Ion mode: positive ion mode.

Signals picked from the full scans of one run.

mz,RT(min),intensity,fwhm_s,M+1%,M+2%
404.206,8.93,5.2e2,10,-,-
474.248,8.94,1.7e2,19,-,-
432.237,8.98,1.4e2,35,-,-
484.382,12.26,1.5e2,22,33,-
484.386,12.30,1.4e2,7,-,-
149.023,12.79,1.7e2,31,-,-
280.263,13.93,2.2e2,20,23,-
614.485,14.11,1.5e2,20,-,-
570.458,14.12,1.4e2,40,-,-
257.266,14.61,1.7e2,9,-,-
256.261,14.70,6.8e2,15,-,-
637.306,14.71,1.2e3,9,37,10
654.334,14.72,3.0e2,9,45,-
257.269,14.72,1.5e2,17,-,-
284.290,14.87,1.4e2,7,-,-
270.281,14.90,1.5e2,12,-,-
563.551,14.93,2.0e2,12,-,-
283.279,14.94,9.3e2,14,-,-
282.687,14.95,3.5e2,11,-,-
282.762,14.95,2.5e2,10,-,-
284.289,14.95,1.7e2,6,-,-
282.259,14.96,1.9e3,11,-,-
265.252,14.96,2.6e2,13,-,-
454.406,15.05,1.5e2,5,-,-
354.334,15.05,1.4e2,8,-,-
621.271,15.14,3.5e3,10,39,11
620.263,15.14,1.2e3,10,-,-
140.997,15.17,1.4e2,46,-,-
139.989,15.18,3.2e2,59,-,-
308.294,15.18,1.6e2,11,-,-
111.016,15.26,9.1e2,118,-,-
100.509,15.26,3.0e2,46,-,-
111.522,15.28,1.9e2,46,-,-
184.987,15.30,2.6e2,80,-,-
141.984,15.30,1.5e2,47,-,-
112.016,15.32,5.2e2,57,-,-
669.293,15.32,2.1e2,8,-,-
593.280,15.33,1.7e2,9,44,17
371.102,15.34,2.5e2,7,35,-
440.371,15.40,1.6e2,4,-,-
182.965,15.40,1.5e2,41,-,-
520.486,15.42,1.5e2,37,-,-
522.500,15.42,1.7e2,20,-,-
143.962,15.42,1.6e2,64,-,-
186.982,15.42,1.4e2,58,-,-
570.470,15.44,1.6e2,29,-,-
440.363,15.44,1.4e2,22,-,-
522.505,15.47,1.5e2,4,-,-
334.311,15.48,1.6e2,13,-,-
506.471,15.49,1.4e2,51,-,-
440.358,15.49,1.4e2,6,-,-
508.485,15.50,1.8e2,44,-,-
494.468,15.54,1.7e2,65,-,-
562.531,15.57,1.5e2,16,-,-
548.516,15.63,1.9e2,28,-,-
510.494,15.64,1.9e2,42,-,-
524.513,15.65,1.9e2,26,-,-
440.365,15.65,1.5e2,8,-,-
614.504,15.69,1.6e2,11,-,-
338.342,15.70,1.4e2,14,-,-
536.516,15.71,1.9e2,28,-,-
572.480,15.71,1.6e2,4,-,-
520.485,15.73,1.6e2,15,-,-
669.294,15.74,3.1e2,4,53,15
538.529,15.80,2.2e2,58,-,-
548.514,15.80,1.8e2,22,-,-
482.435,15.82,2.1e2,3,-,-
600.513,15.83,1.4e2,7,-,-
540.544,15.84,1.4e2,23,-,-
395.220,15.85,2.1e2,7,29,52
526.529,15.85,1.4e2,22,49,-
562.532,15.86,1.8e2,42,-,-
408.927,15.86,1.6e2,7,-,-
592.576,15.86,1.5e2,26,-,-
406.929,15.86,1.5e2,7,-,-
506.464,15.86,1.4e2,19,-,-
574.526,15.86,1.4e2,9,-,-
522.499,15.87,2.0e2,42,-,-
566.559,15.87,1.8e2,29,-,-
440.361,15.88,2.0e2,17,-,-
534.500,15.88,1.8e2,67,-,-
524.513,15.90,2.0e2,30,51,-
552.546,15.90,1.9e2,64,-,-
536.512,15.91,1.9e2,5,-,-
508.477,15.91,1.6e2,10,-,-
658.511,15.92,1.4e2,8,-,-
580.578,15.94,1.5e2,16,-,-
536.517,15.96,2.0e2,23,-,-
454.381,15.96,1.4e2,8,-,-
550.530,15.97,2.1e2,42,-,-
590.561,15.98,1.7e2,30,-,-
468.417,15.98,1.5e2,3,-,-
285.297,15.99,3.6e2,7,13,-
570.466,15.99,1.8e2,24,-,-
284.288,16.00,1.3e3,8,-,-
600.509,16.02,1.5e2,7,-,-
526.431,16.02,1.6e2,35,-,-
580.576,16.02,1.6e2,33,-,-
554.563,16.02,1.5e2,19,-,-
574.522,16.02,1.4e2,5,56,-
593.584,16.03,1.5e2,5,-,-
606.591,16.03,1.5e2,17,-,-
564.546,16.04,2.1e2,62,-,-
614.497,16.04,1.7e2,7,-,-
658.520,16.04,1.6e2,13,-,-
532.446,16.05,1.9e2,4,-,-
311.311,16.06,1.3e3,8,17,-
293.283,16.06,2.7e2,7,-,-
576.546,16.06,1.9e2,51,-,-
540.543,16.06,1.5e2,30,-,-
310.817,16.07,3.6e2,5,-,-
619.611,16.07,3.1e2,7,-,-
529.431,16.07,1.4e2,9,-,-
310.288,16.08,2.2e3,5,-,-
310.735,16.08,4.2e2,5,-,-
531.414,16.08,2.9e2,6,-,-
620.612,16.08,2.3e2,10,-,-
614.504,16.08,2.2e2,54,62,-
594.590,16.08,1.4e2,26,-,-
572.464,16.09,1.9e2,5,-,-
454.382,16.09,1.8e2,35,-,-
494.461,16.09,1.4e2,7,-,-
570.470,16.10,1.9e2,5,-,-
520.479,16.10,1.5e2,21,-,-
574.525,16.10,1.4e2,8,-,-
604.576,16.11,1.4e2,33,-,-
510.494,16.13,1.6e2,25,-,-
568.572,16.16,1.4e2,3,-,-
594.579,16.17,1.5e2,4,-,-
410.356,16.18,1.5e2,15,-,-
496.469,16.19,1.4e2,5,-,-
529.422,16.19,1.4e2,9,-,-
586.496,16.20,1.5e2,3,-,-
562.525,16.21,1.8e2,41,-,-
548.509,16.22,1.5e2,49,-,-
336.320,16.23,1.3e3,5,-,-
337.328,16.23,4.3e2,6,-,-
319.298,16.24,3.4e2,7,30,-
578.561,16.24,2.0e2,58,-,-
592.571,16.24,1.8e2,45,-,-
522.495,16.26,1.4e2,3,-,-
498.400,16.28,1.6e2,65,-,-
482.421,16.29,2.0e2,25,-,-
628.200,16.29,2.1e2,4,63,48
586.498,16.29,1.5e2,4,-,-
482.409,16.29,1.4e2,5,-,-
496.458,16.30,1.5e2,7,-,-
606.589,16.30,1.4e2,9,-,-
614.491,16.31,1.6e2,6,-,-
550.532,16.32,1.6e2,5,-,-
697.442,16.32,1.6e2,4,43,21
606.284,16.35,1.2e3,6,-,-
1213.577,16.35,1.7e2,3,69,-
655.276,16.35,1.5e2,4,43,24
629.266,16.35,1.5e2,4,-,-
468.389,16.35,1.4e2,12,-,-
522.499,16.35,1.4e2,5,-,-
607.290,16.36,4.3e3,5,42,11
606.584,16.37,1.7e2,7,-,-
608.602,16.37,1.4e2,8,-,-
606.593,16.39,1.6e2,9,-,-
468.402,16.39,1.5e2,6,-,-
572.461,16.40,1.9e2,15,-,-
881.623,16.40,1.4e2,7,56,-
876.669,16.41,1.7e2,8,58,33
531.434,16.41,1.4e2,10,-,-
496.451,16.42,1.4e2,3,-,-
576.545,16.43,1.5e2,12,-,-
658.520,16.43,1.4e2,6,-,-
832.640,16.44,2.5e2,7,54,26
101.070,16.45,4.1e2,132,-,-
410.354,16.45,1.6e2,36,-,-
590.558,16.45,1.5e2,8,-,-
396.338,16.45,1.4e2,29,-,-
793.567,16.48,1.7e2,6,43,-
788.611,16.49,2.9e2,7,55,36
564.542,16.49,1.6e2,29,-,-
658.530,16.49,1.6e2,4,-,-
538.527,16.50,1.6e2,14,-,-
484.385,16.51,2.5e2,92,-,-
744.585,16.51,3.8e2,7,55,33
556.452,16.52,1.5e2,56,-,-
749.547,16.53,1.6e2,7,45,-
700.562,16.55,4.3e2,7,46,40
447.322,16.55,3.1e2,4,-,-
604.568,16.55,1.4e2,13,-,-
438.386,16.55,1.4e2,79,-,-
705.518,16.55,1.4e2,9,-,-
656.535,16.57,4.3e2,7,48,-
661.501,16.57,1.4e2,7,-,-
615.505,16.57,1.4e2,6,-,-
324.325,16.59,1.8e2,5,-,-
552.538,16.60,1.5e2,28,-,-
512.410,16.60,1.4e2,13,-,-
617.479,16.61,1.5e2,11,-,-
612.508,16.62,4.5e2,7,52,-
613.507,16.62,1.9e2,7,-,-
573.444,16.62,1.7e2,7,-,-
468.397,16.62,1.6e2,5,-,-
600.498,16.62,1.4e2,7,-,-
550.518,16.62,1.4e2,2,-,-
568.482,16.63,3.6e2,6,53,-
569.481,16.63,1.8e2,7,-,-
524.463,16.64,3.3e2,3,50,-
529.418,16.64,2.1e2,3,-,-
570.465,16.64,2.0e2,40,-,-
494.454,16.65,1.4e2,17,-,-
441.361,16.66,1.6e2,10,-,-
485.384,16.67,2.1e2,47,37,-
538.500,16.67,2.1e2,8,-,-
480.430,16.67,1.9e2,11,-,-
481.436,16.67,1.4e2,15,-,-
573.459,16.68,1.4e2,6,-,-
391.278,16.69,1.7e3,4,-,-
413.266,16.69,6.3e2,4,30,-
392.287,16.69,6.1e2,3,-,-
149.023,16.69,5.3e2,4,12,-
803.547,16.69,3.2e2,3,61,23
279.158,16.69,2.8e2,4,18,-
167.034,16.69,2.0e2,3,-,-
590.556,16.71,1.4e2,15,-,-
393.300,16.72,2.8e2,3,-,-
445.322,16.72,1.5e2,33,-,-
482.422,16.73,1.6e2,2,-,-
594.590,16.73,1.4e2,26,-,-
498.403,16.73,1.4e2,17,-,-
524.484,16.74,1.9e2,6,-,-
606.588,16.74,1.4e2,13,-,-
625.198,16.76,1.4e2,4,-,-
608.598,16.76,1.4e2,11,-,-
610.184,16.77,1.5e3,8,61,47
624.201,16.77,2.8e2,8,57,48
468.395,16.77,1.4e2,5,-,-
656.538,16.77,1.4e2,5,-,-
606.582,16.79,1.5e2,4,-,-
576.541,16.79,1.4e2,12,-,-
573.469,16.80,1.5e2,6,-,-
570.460,16.82,1.7e2,4,-,-
612.513,16.82,1.5e2,4,-,-
656.552,16.84,1.4e2,10,-,-
440.361,16.85,2.2e2,67,-,-
524.505,16.87,1.5e2,4,-,-
580.569,16.88,1.7e2,46,-,-
401.287,16.88,1.7e2,53,-,-
600.496,16.88,1.5e2,9,-,-
620.592,16.89,1.4e2,6,-,-
658.521,16.93,1.9e2,33,-,-
482.419,16.93,1.8e2,16,-,-
524.484,16.93,1.6e2,3,-,-
357.261,16.93,1.4e2,20,-,-
606.581,16.94,1.5e2,4,-,-
536.164,16.95,1.4e3,6,50,38
454.379,16.95,1.8e2,29,-,-
401.286,16.97,1.5e2,5,-,-
564.539,16.97,1.5e2,6,-,-
585.469,16.98,2.1e2,3,-,-
590.556,16.98,1.4e2,3,-,-
764.533,16.99,6.5e2,3,56,-
769.489,16.99,3.9e2,3,-,-
778.550,16.99,1.8e2,4,51,-
586.475,16.99,1.6e2,2,-,-
600.507,17.01,1.4e2,4,-,-
573.472,17.01,1.4e2,9,-,-
496.450,17.03,1.4e2,10,-,-
676.681,17.05,3.9e3,4,24,7
338.304,17.05,2.6e3,3,-,-
339.330,17.05,2.4e3,3,-,-
340.363,17.05,3.7e2,3,-,-
339.873,17.05,2.7e2,3,-,-
384.350,17.05,2.2e2,4,34,-
468.405,17.05,1.6e2,2,-,-
538.517,17.05,1.6e2,9,-,-
226.180,17.05,1.5e2,5,-,-
524.507,17.05,1.4e2,6,-,-
338.775,17.06,2.1e3,3,-,-
338.879,17.06,2.1e3,3,-,-
338.616,17.06,9.2e2,3,-,-
321.312,17.06,7.0e2,4,31,-
228.194,17.06,5.0e2,6,19,-
406.329,17.06,3.7e2,4,31,-
563.506,17.06,1.6e2,8,-,-
650.651,17.06,1.6e2,5,-,-
557.467,17.06,1.4e2,4,-,-
366.320,17.06,1.6e2,43,-,-
517.433,17.06,1.4e2,10,-,-
543.450,17.06,1.4e2,31,-,-
572.469,17.07,2.2e2,2,-,-
503.417,17.07,1.6e2,13,-,-
628.542,17.07,1.5e2,18,-,-
498.404,17.07,1.5e2,3,-,-
454.394,17.08,2.6e2,4,-,-
604.566,17.08,2.0e2,48,-,-
566.553,17.08,1.9e2,20,-,-
508.469,17.08,1.5e2,19,-,-
601.501,17.08,1.5e2,10,-,-
312.326,17.09,4.4e2,4,-,-
484.385,17.09,2.8e2,47,-,-
538.523,17.09,1.8e2,14,-,-
600.503,17.09,1.7e2,24,-,-
552.540,17.09,1.7e2,10,-,-
536.506,17.09,1.7e2,18,-,-
531.435,17.09,1.6e2,6,-,-
542.438,17.09,1.6e2,30,-,-
616.569,17.09,1.4e2,11,-,-
564.534,17.10,2.0e2,22,-,-
563.490,17.10,2.0e2,4,-,-
658.523,17.10,1.7e2,6,-,-
702.542,17.10,1.4e2,17,-,-
440.360,17.11,2.6e2,39,-,-
548.501,17.11,1.6e2,8,-,-
556.451,17.11,1.5e2,18,-,-
590.556,17.12,1.9e2,5,-,-
571.465,17.12,1.5e2,3,-,-
512.414,17.12,1.4e2,21,-,-
570.466,17.12,2.1e2,32,-,-
565.526,17.12,1.7e2,5,-,-
524.505,17.12,1.6e2,4,-,-
656.556,17.12,1.5e2,5,-,-
482.419,17.13,2.1e2,6,-,-
498.401,17.13,1.7e2,27,-,-
634.618,17.13,1.5e2,26,-,-
574.517,17.13,1.5e2,5,-,-
577.527,17.13,1.4e2,9,-,-
338.335,17.14,1.4e3,4,-,-
526.434,17.14,2.0e2,36,-,-
573.472,17.14,1.7e2,29,-,-
636.629,17.14,1.6e2,12,46,-
632.600,17.14,1.5e2,19,-,-
648.629,17.14,1.5e2,17,-,-
528.415,17.15,2.7e2,135,-,-
396.335,17.15,1.7e2,52,-,-
454.379,17.16,2.1e2,27,-,-
618.583,17.16,1.7e2,13,-,-
576.537,17.19,1.7e2,21,-,-
578.552,17.20,1.9e2,17,-,-
524.508,17.20,1.4e2,3,-,-
550.521,17.21,1.9e2,37,-,-
419.322,17.21,1.6e2,22,-,-
438.384,17.22,1.5e2,23,-,-
578.558,17.23,1.8e2,5,-,-
441.354,17.23,1.6e2,5,-,-
622.618,17.23,1.5e2,27,-,-
700.594,17.23,1.7e2,9,-,-
615.511,17.23,1.6e2,17,-,-
602.546,17.24,1.5e2,17,-,-
592.570,17.25,2.1e2,29,-,-
482.417,17.25,2.0e2,5,-,-
606.585,17.25,1.9e2,25,-,-
588.539,17.25,1.5e2,9,-,-
616.567,17.25,1.4e2,7,-,-
562.520,17.26,1.7e2,58,-,-
534.487,17.27,1.5e2,4,-,-
589.516,17.28,1.4e2,3,-,-
424.365,17.28,1.4e2,10,-,-
571.470,17.28,1.6e2,22,-,-
632.602,17.28,1.5e2,8,-,-
622.610,17.29,1.6e2,9,-,-
524.501,17.30,1.8e2,8,-,-
628.535,17.31,1.5e2,8,-,-
556.457,17.31,1.4e2,5,-,-
572.462,17.32,2.2e2,10,-,-
438.384,17.32,1.4e2,19,-,-
608.605,17.33,1.7e2,12,49,-
538.524,17.33,1.6e2,29,-,-
764.538,17.33,6.0e2,6,43,-
763.519,17.33,5.7e2,6,-,-
663.456,17.33,3.6e2,6,47,-
694.500,17.33,3.5e2,6,55,-
750.526,17.33,3.4e2,7,58,-
708.515,17.33,3.1e2,7,-,-
620.599,17.33,1.8e2,33,-,-
580.568,17.34,2.0e2,26,-,-
709.529,17.34,1.8e2,4,-,-
586.491,17.34,1.7e2,11,-,-
634.611,17.34,1.5e2,7,-,-
482.414,17.35,1.9e2,7,-,-
618.577,17.36,1.9e2,9,-,-
536.512,17.36,1.6e2,3,-,-
658.526,17.36,1.5e2,8,-,-
574.520,17.36,1.4e2,9,-,-
520.475,17.38,1.4e2,11,-,-
485.389,17.39,1.4e2,4,-,-
468.400,17.39,1.6e2,12,-,-
531.437,17.39,1.5e2,15,-,-
700.598,17.41,1.8e2,17,-,-
608.596,17.41,1.7e2,10,-,-
566.557,17.41,1.7e2,10,-,-
592.573,17.42,1.8e2,7,-,-
566.549,17.42,1.8e2,5,-,-
759.224,17.42,1.5e2,17,-,-
620.600,17.43,1.8e2,4,-,-
860.668,17.43,1.5e2,5,55,23
534.489,17.43,1.4e2,15,-,-
760.223,17.44,1.4e2,16,-,-
758.225,17.44,2.2e2,15,-,-
485.385,17.44,1.6e2,23,-,-
607.564,17.44,1.4e2,6,-,-
816.640,17.45,1.8e2,6,57,-
604.571,17.45,1.7e2,7,-,-
440.363,17.46,2.2e2,5,-,-
